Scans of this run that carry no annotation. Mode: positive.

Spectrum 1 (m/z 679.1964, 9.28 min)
208.920: 421
211.175: 380
218.086: 408
255.229: 428
264.842: 999
352.253: 503
382.940: 421
419.241: 503
425.266: 380
447.292: 591
495.263: 537
513.373: 380
607.381: 639
657.480: 449
663.459: 564
666.164: 435
676.973: 503
677.454: 795

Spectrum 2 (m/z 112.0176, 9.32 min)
88.001: 999

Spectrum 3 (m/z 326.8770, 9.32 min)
90.976: 479
107.966: 396
158.968: 999
190.906: 974
204.999: 462
215.878: 405
228.943: 405
234.891: 297
235.885: 380
239.019: 503
261.905: 685
263.886: 355
268.112: 305
279.908: 776
281.907: 330
284.914: 503
292.275: 413
325.242: 322

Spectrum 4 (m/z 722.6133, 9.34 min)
125.032: 232
139.105: 239
146.090: 247
161.135: 254
211.132: 224
212.095: 247
236.916: 266
255.094: 262
255.230: 999
256.232: 243
337.111: 258
420.794: 235
565.892: 243
642.926: 243
707.790: 228
719.988: 258
720.497: 235
722.616: 828

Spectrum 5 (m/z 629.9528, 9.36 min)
115.112: 999
133.089: 385
173.154: 876
174.152: 323
185.133: 437
188.106: 275
201.120: 259
211.042: 268
214.154: 410
226.954: 249
233.171: 301
269.719: 388
291.212: 320
405.322: 307
446.708: 259
504.358: 268
627.464: 317
627.494: 307

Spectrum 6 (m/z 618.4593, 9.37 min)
117.089: 759
120.991: 481
123.112: 428
159.140: 406
173.149: 999
175.134: 398
208.055: 421
216.926: 406
227.957: 436
233.173: 428
269.229: 466
279.825: 398
299.872: 413
342.236: 406
346.787: 406
364.840: 421
375.785: 421
549.653: 398

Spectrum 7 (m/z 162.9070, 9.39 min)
122.097: 296
162.905: 999

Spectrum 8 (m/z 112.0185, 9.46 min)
78.092: 74
79.059: 765
89.001: 604
100.006: 691
101.115: 641
109.014: 493
112.016: 999

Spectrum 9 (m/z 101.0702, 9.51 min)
101.069: 999

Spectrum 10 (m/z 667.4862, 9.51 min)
115.111: 999
158.965: 312
173.151: 762
176.141: 312
177.110: 308
185.136: 393
214.151: 578
243.176: 350
272.156: 327
301.212: 568
311.229: 445
348.283: 331
363.057: 426
466.347: 322
468.307: 350
656.498: 753
665.014: 355
667.485: 630

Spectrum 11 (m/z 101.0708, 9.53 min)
101.070: 999
101.507: 353

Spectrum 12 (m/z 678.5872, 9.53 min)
99.086: 366
215.073: 319
215.160: 228
227.201: 476
238.909: 243
241.214: 471
251.112: 352
255.233: 999
255.277: 352
280.234: 247
281.247: 266
283.258: 438
322.862: 247
429.985: 323
439.206: 238
511.389: 233
676.536: 290
678.582: 614

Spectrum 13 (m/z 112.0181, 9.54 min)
96.027: 773
97.011: 999

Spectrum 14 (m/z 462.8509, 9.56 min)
80.946: 441
90.976: 527
129.986: 310
157.160: 372
158.966: 999
172.002: 418
181.114: 302
186.899: 395
206.884: 395
226.950: 457
249.084: 333
263.968: 410
293.114: 434
296.860: 310
350.807: 449
352.802: 356
353.810: 387
421.346: 449

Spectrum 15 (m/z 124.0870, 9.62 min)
123.092: 65
123.967: 95
124.086: 999
124.109: 70

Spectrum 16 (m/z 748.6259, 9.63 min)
111.120: 121
121.100: 99
140.067: 98
219.214: 83
267.235: 126
281.247: 535
282.250: 123
327.198: 131
380.276: 127
469.344: 83
476.299: 92
477.940: 92
666.982: 169
669.458: 196
669.952: 95
670.001: 95
746.035: 92
748.625: 999

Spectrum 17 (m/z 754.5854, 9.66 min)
261.207: 204
263.160: 238
286.831: 235
292.927: 201
317.876: 212
382.216: 208
416.779: 208
435.306: 204
461.794: 193
550.986: 204
554.364: 231
587.476: 253
588.456: 201
669.981: 216
670.469: 382
684.637: 223
750.625: 348
754.580: 999

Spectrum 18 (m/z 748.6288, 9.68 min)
133.083: 402
158.988: 508
171.177: 408
225.192: 408
253.213: 514
267.229: 692
272.206: 402
279.160: 384
281.245: 999
399.259: 449
435.278: 378
443.788: 426
445.280: 473
589.654: 396
603.375: 390
669.462: 698
669.969: 461
748.632: 893

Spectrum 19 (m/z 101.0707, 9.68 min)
100.512: 495
101.071: 999
101.107: 411

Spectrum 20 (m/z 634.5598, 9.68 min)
89.065: 126
113.135: 113
216.926: 122
227.199: 263
237.011: 138
252.882: 111
253.221: 118
255.232: 999
256.233: 350
283.294: 118
333.910: 124
352.809: 111
369.270: 150
407.335: 130
420.801: 128
631.435: 140
632.423: 160
634.559: 762

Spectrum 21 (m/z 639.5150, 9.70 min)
90.980: 80
133.087: 123
153.102: 114
171.140: 98
216.938: 97
218.923: 97
233.024: 79
255.228: 83
271.111: 95
315.171: 80
337.246: 97
342.866: 80
381.382: 129
425.750: 89
497.366: 97
526.660: 85
619.533: 86
639.520: 999

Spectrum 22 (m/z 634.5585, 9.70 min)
85.103: 161
117.089: 146
228.200: 172
254.174: 166
255.231: 999
256.233: 197
269.246: 139
288.156: 179
337.286: 204
342.785: 227
404.771: 146
437.774: 177
479.359: 139
563.507: 151
595.452: 139
618.420: 156
632.475: 144
634.557: 444

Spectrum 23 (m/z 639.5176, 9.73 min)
140.070: 138
147.080: 174
175.938: 179
226.951: 155
242.846: 155
255.227: 177
275.878: 132
311.869: 168
365.920: 132
383.290: 163
400.809: 135
448.811: 141
509.709: 149
531.810: 177
532.204: 199
636.471: 201
637.966: 138
639.513: 999

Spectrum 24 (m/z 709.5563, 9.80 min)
117.089: 45
133.082: 51
158.960: 47
184.893: 68
184.920: 56
208.891: 53
247.731: 42
264.194: 41
300.333: 42
308.274: 49
342.770: 57
368.773: 45
419.815: 43
506.328: 44
588.511: 55
623.696: 45
705.621: 92
709.560: 999

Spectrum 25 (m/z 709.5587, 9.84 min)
124.094: 159
158.965: 103
184.885: 101
242.849: 115
243.941: 124
247.928: 107
253.189: 155
261.108: 134
267.094: 101
283.261: 134
284.806: 101
371.781: 111
437.243: 105
558.141: 132
706.609: 107
707.475: 111
707.548: 132
709.560: 999

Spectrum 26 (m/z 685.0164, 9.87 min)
81.034: 392
115.109: 999
117.092: 812
173.154: 823
173.191: 738
185.134: 556
203.164: 465
214.158: 369
216.920: 380
231.197: 494
233.178: 596
269.718: 488
270.219: 772
272.196: 409
272.698: 386
352.810: 437
369.268: 386
683.452: 471

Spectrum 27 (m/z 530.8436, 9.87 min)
90.979: 999
156.024: 439
158.962: 624
182.963: 248
184.882: 248
226.953: 519
226.983: 225
336.812: 260
352.802: 214
362.919: 318
395.233: 266
416.847: 347
425.918: 202
452.817: 347
465.151: 214
486.844: 191
503.807: 450
515.415: 266

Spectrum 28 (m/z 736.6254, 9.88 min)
159.138: 503
255.232: 837
269.243: 520
281.255: 528
282.248: 804
283.257: 447
287.816: 455
327.756: 471
337.228: 536
419.273: 471
430.926: 910
489.814: 447
695.176: 528
698.982: 634
699.503: 650
699.977: 609
733.507: 779
736.627: 999

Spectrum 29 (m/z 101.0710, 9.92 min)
85.658: 375
101.071: 999

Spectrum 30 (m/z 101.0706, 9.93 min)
100.084: 265
100.508: 250
101.071: 999
101.095: 100

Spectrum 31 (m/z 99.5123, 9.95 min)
74.938: 118
79.017: 999
82.014: 121
88.004: 446
88.023: 667
89.002: 222
89.917: 142
90.000: 120
93.004: 161
96.986: 112
97.010: 911
97.028: 661
98.006: 373

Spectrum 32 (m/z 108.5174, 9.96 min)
76.935: 68
87.000: 206
87.015: 112
89.009: 124
89.962: 112
90.947: 196
91.031: 92
95.009: 102
95.034: 95
96.007: 104
97.009: 114
97.030: 145
98.013: 999
99.949: 128
100.006: 95
100.126: 109
104.883: 61
106.010: 94

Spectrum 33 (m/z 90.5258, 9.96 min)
78.996: 208
79.018: 526
81.098: 36
87.883: 91
88.023: 999
88.096: 45
88.906: 42
88.951: 52

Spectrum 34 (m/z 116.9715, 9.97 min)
74.938: 227
83.926: 396
83.948: 260
92.949: 279
98.950: 169
100.025: 636
114.950: 97
116.973: 999

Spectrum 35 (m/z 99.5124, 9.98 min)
77.997: 73
78.999: 98
79.017: 237
87.005: 88
88.003: 204
88.023: 999
89.001: 153
91.027: 113
96.009: 155
97.010: 923
97.028: 839
98.010: 449

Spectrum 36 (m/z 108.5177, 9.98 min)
74.941: 197
87.004: 999
88.025: 292
88.960: 237
89.940: 170
96.009: 565
96.935: 174
98.013: 991
98.952: 194
99.016: 194
99.078: 95
104.067: 166
105.012: 304
106.016: 217

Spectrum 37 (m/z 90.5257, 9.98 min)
79.018: 271
79.098: 92
86.941: 81
88.001: 78
88.023: 999
88.880: 40

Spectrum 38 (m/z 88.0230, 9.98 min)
79.513: 999

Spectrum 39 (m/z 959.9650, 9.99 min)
140.067: 450
298.936: 324
365.790: 246
402.989: 302
444.978: 352
457.745: 302
566.512: 267
608.616: 289
706.902: 408
834.826: 281
843.585: 352
844.186: 366
846.313: 380
848.575: 338
868.824: 289
887.428: 274
891.483: 324
959.966: 999

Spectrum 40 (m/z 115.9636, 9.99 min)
92.025: 687
96.968: 464
97.953: 330
98.985: 553
111.937: 214
115.963: 999

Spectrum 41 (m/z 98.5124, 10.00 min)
78.000: 96
79.015: 139
80.106: 34
86.006: 53
87.004: 719
88.006: 60
88.023: 333
90.945: 66
91.038: 39
96.009: 999
97.008: 102

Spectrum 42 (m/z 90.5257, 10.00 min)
79.018: 269
87.004: 94
88.023: 999

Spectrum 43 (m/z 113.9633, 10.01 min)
90.017: 223
90.948: 215
91.942: 145
94.943: 158
95.028: 219
102.006: 254
104.947: 26
108.011: 263
111.013: 241
113.963: 999

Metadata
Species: Homo sapiens
Instrument: maXis
Study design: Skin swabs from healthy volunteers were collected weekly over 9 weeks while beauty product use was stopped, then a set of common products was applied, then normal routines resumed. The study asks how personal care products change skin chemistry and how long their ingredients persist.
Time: week 8.5
Material: skin swab, Face
Clinical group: healthy
Method: C18 positive ESI, maXis Q-TOF
Treatment: personal products resumed
Dataset: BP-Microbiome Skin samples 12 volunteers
